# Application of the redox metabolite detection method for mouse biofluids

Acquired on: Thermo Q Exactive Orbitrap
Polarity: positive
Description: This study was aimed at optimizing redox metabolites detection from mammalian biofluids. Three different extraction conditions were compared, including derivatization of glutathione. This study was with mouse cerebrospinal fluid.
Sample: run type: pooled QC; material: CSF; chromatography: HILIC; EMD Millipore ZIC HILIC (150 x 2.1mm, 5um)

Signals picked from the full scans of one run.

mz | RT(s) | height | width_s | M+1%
199.108 | 146 | 8.0e4 | 6 | -
245.954 | 146 | 5.6e4 | 14 | -
362.253 | 146 | 5.1e4 | 6 | -
158.117 | 146 | 4.3e4 | 50 | -
193.122 | 146 | 3.2e4 | 12 | -
280.162 | 146 | 3.1e4 | 15 | -
305.049 | 147 | 8.7e4 | 6 | -
151.086 | 147 | 8.6e4 | 8 | -
343.113 | 147 | 8.1e4 | 11 | -
309.253 | 147 | 5.6e4 | 11 | -
394.134 | 147 | 5.5e4 | 18 | -
252.122 | 147 | 3.7e4 | 32 | -
152.107 | 147 | 3.5e4 | 8 | -
275.258 | 147 | 2.6e4 | 18 | -
295.120 | 149 | 7.2e4 | 15 | -
225.049 | 149 | 5.4e4 | 15 | -
243.047 | 149 | 4.9e4 | 8 | -
244.091 | 149 | 4.7e4 | 17 | -
240.142 | 149 | 4.5e4 | 14 | -
266.123 | 149 | 3.7e4 | 8 | -
621.438 | 149 | 3.1e4 | 18 | -
170.117 | 149 | 3.0e4 | 11 | -
185.117 | 149 | 3.0e4 | 17 | -
529.001 | 150 | 6.9e4 | 12 | -
179.043 | 150 | 4.9e4 | 15 | -
137.071 | 150 | 4.4e4 | 9 | -
180.102 | 150 | 2.6e4 | 9 | -
180.159 | 150 | 2.6e4 | 12 | -
209.073 | 152 | 5.8e4 | 26 | -
138.994 | 152 | 3.1e4 | 18 | -
241.076 | 152 | 3.0e4 | 8 | -
150.112 | 152 | 2.9e4 | 42 | -
247.226 | 152 | 2.5e4 | 42 | -
151.031 | 153 | 8.3e4 | 14 | -
295.237 | 153 | 5.9e4 | 12 | -
207.038 | 153 | 4.3e4 | 12 | -
240.065 | 153 | 4.2e4 | 14 | -
167.154 | 153 | 2.8e4 | 9 | -
297.117 | 153 | 2.7e4 | 11 | -
138.055 | 153 | 2.2e4 | 8 | -
308.952 | 155 | 6.0e4 | 39 | -
221.121 | 155 | 4.6e4 | 8 | -
117.139 | 155 | 3.2e4 | 51 | -
226.071 | 156 | 5.4e4 | 14 | -
99.055 | 156 | 3.1e4 | 20 | -
153.028 | 156 | 2.8e4 | 9 | -
489.360 | 156 | 2.5e4 | 12 | -
383.995 | 158 | 6.9e4 | 12 | -
493.407 | 158 | 3.4e4 | 51 | -
177.112 | 159 | 7.3e4 | 17 | -
139.086 | 159 | 7.0e4 | 11 | -
109.040 | 159 | 5.1e4 | 12 | -
673.928 | 159 | 3.4e4 | 9 | -
124.076 | 159 | 3.3e4 | 14 | -
172.141 | 159 | 3.0e4 | 42 | -
221.101 | 161 | 6.1e4 | 11 | -
221.099 | 161 | 5.9e4 | 21 | -
222.109 | 161 | 5.6e4 | 18 | -
254.115 | 161 | 5.0e4 | 17 | -
222.052 | 161 | 4.2e4 | 9 | -
322.112 | 161 | 4.2e4 | 9 | -
169.133 | 161 | 3.8e4 | 63 | -
143.040 | 161 | 3.4e4 | 66 | -
141.139 | 161 | 3.4e4 | 26 | -
821.739 | 161 | 2.7e4 | 14 | -
111.055 | 161 | 2.6e4 | 11 | -
601.522 | 161 | 2.6e4 | 14 | -
252.078 | 161 | 2.6e4 | 9 | -
759.219 | 161 | 2.3e4 | 27 | -
260.076 | 162 | 9.0e4 | 20 | -
198.052 | 162 | 6.4e4 | 11 | -
252.107 | 162 | 6.3e4 | 17 | -
214.071 | 162 | 3.7e4 | 23 | -
155.154 | 162 | 3.5e4 | 72 | -
332.005 | 162 | 2.7e4 | 23 | -
811.755 | 162 | 2.6e4 | 29 | -
782.720 | 162 | 2.3e4 | 18 | -
172.097 | 164 | 6.3e4 | 20 | -
161.044 | 164 | 4.4e4 | 17 | -
277.055 | 164 | 3.2e4 | 8 | -
229.199 | 164 | 2.7e4 | 14 | -
109.101 | 164 | 2.6e4 | 20 | -
124.039 | 164 | 2.4e4 | 18 | -
224.077 | 165 | 7.3e4 | 14 | -
207.050 | 165 | 7.2e4 | 15 | -
127.086 | 165 | 4.6e4 | 14 | -
227.175 | 165 | 3.4e4 | 18 | -
404.235 | 165 | 2.6e4 | 29 | -
317.149 | 165 | 2.6e4 | 14 | -
225.196 | 165 | 2.3e4 | 17 | -
211.180 | 167 | 9.2e4 | 69 | -
292.102 | 167 | 6.0e4 | 18 | -
251.013 | 167 | 5.6e4 | 17 | -
386.977 | 167 | 5.5e4 | 15 | -
138.091 | 167 | 5.4e4 | 39 | -
246.097 | 167 | 5.1e4 | 17 | -
189.039 | 167 | 4.8e4 | 15 | -
217.107 | 167 | 4.2e4 | 29 | -
228.086 | 167 | 3.8e4 | 24 | -
258.060 | 167 | 3.7e4 | 9 | -
240.050 | 167 | 3.6e4 | 11 | -
370.431 | 167 | 3.1e4 | 26 | -
929.833 | 167 | 3.0e4 | 27 | -
72.081 | 167 | 2.7e4 | 17 | -
91.054 | 167 | 2.7e4 | 17 | -
184.133 | 167 | 2.3e4 | 23 | -
173.118 | 167 | 2.3e4 | 9 | -
449.365 | 168 | 6.5e4 | 86 | -
465.376 | 168 | 5.5e4 | 59 | -
309.217 | 168 | 5.4e4 | 12 | -
546.463 | 168 | 4.2e4 | 72 | -
533.387 | 168 | 4.1e4 | 11 | -
355.116 | 168 | 4.1e4 | 203 | -
184.024 | 168 | 3.7e4 | 15 | -
768.704 | 168 | 3.3e4 | 54 | -
837.770 | 168 | 3.0e4 | 54 | -
154.086 | 168 | 3.0e4 | 17 | -
795.724 | 168 | 2.8e4 | 17 | -
780.704 | 168 | 2.5e4 | 9 | -
337.143 | 168 | 2.4e4 | 11 | -
216.050 | 168 | 2.2e4 | 11 | -
116.016 | 170 | 7.2e4 | 12 | -
133.086 | 170 | 6.0e4 | 14 | -
820.736 | 170 | 4.9e4 | 69 | -
281.105 | 170 | 4.8e4 | 20 | -
111.092 | 170 | 3.3e4 | 38 | -
242.284 | 170 | 2.5e4 | 17 | -
180.159 | 170 | 2.1e4 | 11 | -
186.196 | 170 | 2.1e4 | 12 | -
186.185 | 171 | 3.2e4 | 47 | -
580.322 | 171 | 3.1e4 | 47 | -
132.102 | 171 | 3.0e4 | 63 | -
266.087 | 171 | 2.7e4 | 21 | -
280.162 | 171 | 2.7e4 | 20 | -
766.689 | 171 | 2.6e4 | 23 | -
353.937 | 171 | 2.2e4 | 11 | -
196.154 | 173 | 9.7e4 | 14 | -
146.045 | 173 | 3.2e4 | 17 | -
124.063 | 173 | 3.0e4 | 12 | -
267.206 | 174 | 8.8e4 | 18 | -
257.076 | 174 | 3.8e4 | 11 | -
110.024 | 174 | 3.4e4 | 15 | -
227.066 | 174 | 2.8e4 | 18 | -
256.073 | 176 | 6.7e4 | 29 | -
155.118 | 176 | 6.3e4 | 17 | -
229.235 | 176 | 3.4e4 | 56 | -
287.151 | 176 | 3.0e4 | 9 | -
530.905 | 176 | 2.8e4 | 27 | -
157.122 | 176 | 2.6e4 | 50 | -
270.315 | 176 | 2.5e4 | 29 | -
126.055 | 176 | 2.4e4 | 9 | -
685.615 | 176 | 2.2e4 | 14 | -
74.098 | 177 | 6.5e4 | 41 | -
284.934 | 177 | 5.9e4 | 42 | -
206.139 | 177 | 5.1e4 | 14 | -
167.154 | 177 | 3.5e4 | 29 | -
268.175 | 177 | 3.4e4 | 17 | -
435.300 | 179 | 4.9e4 | 75 | -
864.798 | 179 | 4.2e4 | 47 | -
90.091 | 179 | 3.0e4 | 12 | -
99.055 | 179 | 2.5e4 | 20 | -
417.021 | 180 | 5.3e4 | 17 | -
228.048 | 180 | 5.0e4 | 18 | -
476.321 | 180 | 4.0e4 | 82 | -
364.136 | 180 | 3.4e4 | 45 | -
311.115 | 180 | 3.1e4 | 20 | -
140.118 | 180 | 2.9e4 | 69 | -
72.081 | 180 | 2.9e4 | 9 | -
193.122 | 180 | 2.8e4 | 14 | -
760.901 | 180 | 2.5e4 | 26 | -
300.201 | 180 | 2.4e4 | 14 | -
156.065 | 182 | 7.1e4 | 48 | -
103.955 | 182 | 6.8e4 | 14 | -
139.018 | 182 | 4.2e4 | 80 | -
712.643 | 182 | 4.2e4 | 78 | -
121.966 | 182 | 3.8e4 | 14 | -
408.368 | 182 | 3.8e4 | 160 | -
122.060 | 182 | 3.1e4 | 14 | -
111.055 | 182 | 3.0e4 | 24 | -
185.154 | 182 | 2.6e4 | 11 | -
295.201 | 182 | 2.4e4 | 17 | -
96.044 | 182 | 2.1e4 | 12 | -
233.914 | 183 | 8.4e4 | 9 | -
235.913 | 183 | 7.8e4 | 11 | -
159.029 | 183 | 7.6e4 | 17 | -
149.013 | 183 | 5.8e4 | 18 | -
928.830 | 183 | 4.1e4 | 68 | -
278.268 | 183 | 3.3e4 | 20 | -
654.565 | 183 | 2.9e4 | 38 | -
665.464 | 183 | 2.1e4 | 12 | -
358.979 | 185 | 9.0e4 | 18 | -
143.045 | 185 | 3.7e4 | 12 | -
849.771 | 185 | 3.7e4 | 79 | -
223.063 | 185 | 3.1e4 | 45 | -
473.102 | 185 | 2.8e4 | 14 | -
131.085 | 185 | 2.3e4 | 17 | -
137.071 | 186 | 9.7e4 | 20 | -
159.040 | 186 | 8.7e4 | 15 | -
417.039 | 186 | 6.9e4 | 20 | -
176.055 | 186 | 4.7e4 | 17 | -
432.237 | 186 | 4.2e4 | 131 | -
118.086 | 186 | 3.4e4 | 24 | -
105.954 | 186 | 3.2e4 | 12 | -
139.075 | 186 | 2.9e4 | 32 | -
265.070 | 186 | 2.8e4 | 11 | -
74.060 | 186 | 2.6e4 | 50 | -
907.847 | 186 | 2.6e4 | 36 | -
333.299 | 186 | 2.6e4 | 18 | -
862.782 | 188 | 3.6e4 | 63 | -
400.305 | 188 | 3.6e4 | 267 | -
79.021 | 188 | 3.5e4 | 86 | -
360.977 | 188 | 3.4e4 | 23 | -
411.953 | 188 | 3.2e4 | 12 | -
473.320 | 188 | 2.9e4 | 11 | -
180.110 | 188 | 2.6e4 | 21 | -
285.200 | 188 | 2.4e4 | 15 | -
242.284 | 188 | 2.2e4 | 20 | -
520.435 | 189 | 3.8e4 | 52 | -
740.674 | 189 | 3.0e4 | 32 | -
759.219 | 189 | 3.0e4 | 26 | -
197.154 | 189 | 2.6e4 | 30 | -
821.739 | 189 | 2.5e4 | 15 | -
177.112 | 189 | 2.4e4 | 12 | -
193.159 | 189 | 2.0e4 | 12 | -
471.105 | 191 | 4.5e4 | 27 | -
455.178 | 191 | 3.5e4 | 24 | -
220.081 | 191 | 2.4e4 | 11 | -
170.117 | 192 | 8.1e4 | 18 | -
498.879 | 192 | 6.1e4 | 17 | -
188.128 | 192 | 4.9e4 | 28 | -
265.190 | 192 | 4.8e4 | 24 | -
201.087 | 192 | 4.2e4 | 33 | -
200.055 | 194 | 5.3e4 | 20 | -
136.039 | 194 | 4.1e4 | 12 | -
177.066 | 194 | 3.7e4 | 9 | -
251.175 | 194 | 3.7e4 | 27 | -
172.060 | 194 | 3.4e4 | 11 | -
464.143 | 194 | 2.6e4 | 23 | -
124.052 | 194 | 2.6e4 | 6 | -
233.185 | 194 | 2.5e4 | 14 | -
190.144 | 195 | 3.4e4 | 11 | -
488.889 | 195 | 3.2e4 | 12 | -
109.101 | 197 | 2.9e4 | 21 | -
252.123 | 197 | 2.8e4 | 15 | -
111.117 | 197 | 2.5e4 | 16 | -
185.117 | 197 | 2.2e4 | 11 | -
910.848 | 198 | 7.1e4 | 15 | -
141.102 | 198 | 5.6e4 | 15 | -
279.206 | 198 | 4.3e4 | 26 | -
360.128 | 198 | 3.3e4 | 18 | -
271.092 | 198 | 3.2e4 | 18 | -
141.139 | 198 | 3.0e4 | 21 | -
426.209 | 198 | 2.8e4 | 38 | -
354.123 | 198 | 2.8e4 | 24 | -
325.102 | 198 | 2.5e4 | 12 | -
795.724 | 198 | 2.3e4 | 15 | -
657.584 | 198 | 2.2e4 | 19 | -
268.175 | 200 | 5.8e4 | 13 | -
472.339 | 200 | 4.1e4 | 96 | -
144.065 | 200 | 3.9e4 | 50 | -
766.689 | 200 | 3.1e4 | 17 | -
234.134 | 200 | 3.1e4 | 15 | -
136.062 | 200 | 2.8e4 | 42 | -
846.751 | 200 | 2.6e4 | 33 | -
319.283 | 200 | 2.4e4 | 18 | -
236.059 | 200 | 2.2e4 | 15 | -
922.840 | 201 | 5.0e4 | 10 | -
488.300 | 201 | 4.6e4 | 84 | -
128.071 | 201 | 4.2e4 | 16 | -
422.337 | 201 | 4.1e4 | 68 | -
185.056 | 201 | 3.9e4 | 24 | -
291.118 | 201 | 3.8e4 | 23 | -
792.705 | 201 | 3.2e4 | 38 | -
150.112 | 201 | 3.0e4 | 18 | -
614.482 | 201 | 3.0e4 | 64 | -
533.387 | 201 | 2.9e4 | 32 | -
601.522 | 201 | 2.7e4 | 39 | -
172.141 | 201 | 2.6e4 | 12 | -
894.848 | 203 | 5.5e4 | 15 | -
916.830 | 203 | 4.1e4 | 12 | -
313.102 | 203 | 4.1e4 | 15 | -
250.093 | 203 | 3.8e4 | 10 | -
662.020 | 203 | 3.8e4 | 15 | -
193.122 | 203 | 3.1e4 | 148 | -
305.303 | 203 | 3.1e4 | 50 | -
708.487 | 203 | 2.9e4 | 15 | -
213.185 | 203 | 2.2e4 | 10 | -
237.169 | 204 | 4.0e4 | 118 | -
97.653 | 204 | 2.9e4 | 9 | -
507.925 | 204 | 2.7e4 | 12 | -
370.431 | 204 | 2.7e4 | 33 | -
317.149 | 204 | 2.3e4 | 10 | -
74.098 | 206 | 7.4e4 | 45 | -
315.071 | 206 | 4.9e4 | 18 | -
164.067 | 206 | 3.5e4 | 69 | -
523.955 | 207 | 8.9e4 | 15 | -
823.756 | 207 | 4.0e4 | 73 | -
209.054 | 207 | 2.8e4 | 10 | -
225.196 | 207 | 2.2e4 | 6 | -
528.910 | 209 | 4.8e4 | 16 | -
290.086 | 209 | 3.8e4 | 22 | -
270.315 | 209 | 3.1e4 | 25 | -
99.055 | 209 | 2.9e4 | 15 | -
280.162 | 209 | 2.9e4 | 33 | -
278.268 | 209 | 2.5e4 | 50 | -
809.739 | 209 | 2.5e4 | 10 | -
354.156 | 210 | 8.2e4 | 10 | -
116.070 | 210 | 6.4e4 | 16 | -
139.086 | 210 | 4.1e4 | 21 | -
445.728 | 210 | 3.8e4 | 18 | -
288.118 | 210 | 3.6e4 | 15 | -
203.183 | 210 | 3.0e4 | 63 | -
415.967 | 210 | 3.0e4 | 19 | -
123.080 | 210 | 2.9e4 | 45 | -
173.118 | 210 | 2.8e4 | 43 | -
111.055 | 210 | 2.7e4 | 9 | -
74.060 | 210 | 2.5e4 | 10 | -
452.394 | 210 | 2.5e4 | 52 | -
90.091 | 210 | 2.4e4 | 7 | -
183.138 | 210 | 2.3e4 | 28 | -
440.943 | 212 | 8.3e4 | 15 | -
428.951 | 212 | 7.5e4 | 13 | -
255.033 | 212 | 6.5e4 | 12 | -
502.040 | 212 | 5.5e4 | 22 | -
446.231 | 212 | 4.1e4 | 15 | -
354.284 | 212 | 3.7e4 | 156 | -
612.181 | 212 | 3.5e4 | 201 | -
447.941 | 212 | 3.4e4 | 15 | -
270.060 | 212 | 2.5e4 | 12 | -
425.287 | 213 | 4.2e4 | 22 | -
111.493 | 213 | 4.0e4 | 27 | -
369.042 | 213 | 3.0e4 | 15 | -
446.019 | 215 | 6.0e4 | 27 | -
271.063 | 215 | 6.0e4 | 13 | -
203.066 | 215 | 5.9e4 | 15 | -
207.074 | 215 | 4.3e4 | 15 | -
841.947 | 215 | 3.5e4 | 18 | -
535.264 | 215 | 3.5e4 | 34 | -
496.937 | 215 | 3.5e4 | 16 | -
159.157 | 215 | 3.4e4 | 301 | -
454.925 | 215 | 3.1e4 | 10 | -
137.071 | 216 | 5.4e4 | 18 | -
281.185 | 216 | 5.3e4 | 91 | -
875.786 | 216 | 4.7e4 | 72 | -
171.185 | 216 | 3.4e4 | 50 | -
490.400 | 216 | 3.2e4 | 93 | -
464.144 | 216 | 3.0e4 | 15 | -
343.130 | 216 | 2.9e4 | 9 | -
185.153 | 216 | 2.8e4 | 22 | -
208.081 | 218 | 8.3e4 | 15 | -
169.061 | 218 | 6.0e4 | 22 | -
214.090 | 218 | 6.0e4 | 105 | -
214.070 | 218 | 5.9e4 | 15 | -
355.284 | 218 | 4.5e4 | 110 | -
354.123 | 218 | 3.6e4 | 16 | -
131.085 | 218 | 3.5e4 | 124 | -
112.050 | 218 | 3.3e4 | 15 | -
260.076 | 218 | 3.2e4 | 25 | -
248.123 | 218 | 3.2e4 | 12 | -
229.086 | 218 | 2.9e4 | 15 | -
332.999 | 218 | 2.8e4 | 18 | -
100.039 | 218 | 2.7e4 | 15 | -
516.979 | 219 | 2.9e4 | 28 | -
289.065 | 219 | 2.7e4 | 10 | -
101.071 | 219 | 2.6e4 | 22 | -
334.337 | 219 | 2.5e4 | 35 | -
291.252 | 219 | 2.4e4 | 38 | -
600.468 | 219 | 2.3e4 | 13 | -
766.689 | 219 | 2.2e4 | 16 | -
186.089 | 221 | 6.3e4 | 16 | -
361.221 | 221 | 2.7e4 | 28 | -
286.102 | 222 | 8.1e4 | 16 | -
475.952 | 222 | 6.4e4 | 72 | -
459.974 | 222 | 4.4e4 | 32 | -
418.932 | 222 | 3.8e4 | 22 | -
533.387 | 222 | 3.4e4 | 15 | -
251.046 | 222 | 3.4e4 | 113 | -
177.055 | 222 | 3.1e4 | 246 | -
111.117 | 222 | 3.0e4 | 75 | -
425.363 | 222 | 2.5e4 | 35 | -
185.085 | 224 | 6.0e4 | 12 | -
830.900 | 224 | 4.9e4 | 51 | -
211.088 | 224 | 4.5e4 | 10 | -
473.319 | 224 | 3.6e4 | 25 | -
275.257 | 224 | 3.0e4 | 54 | -
172.141 | 224 | 2.8e4 | 16 | -
752.513 | 224 | 2.7e4 | 74 | -
156.102 | 224 | 2.6e4 | 23 | -
197.128 | 224 | 2.6e4 | 15 | -
150.055 | 224 | 2.3e4 | 13 | -
169.086 | 225 | 2.9e4 | 10 | -
217.107 | 225 | 2.7e4 | 26 | -
118.068 | 225 | 2.5e4 | 69 | -
175.112 | 225 | 2.4e4 | 21 | -
359.108 | 226 | 6.4e4 | 25 | -
869.941 | 228 | 5.0e4 | 43 | -
109.076 | 228 | 3.8e4 | 22 | -
87.044 | 228 | 2.9e4 | 18 | -
189.148 | 228 | 2.7e4 | 43 | -
169.133 | 228 | 2.5e4 | 13 | -
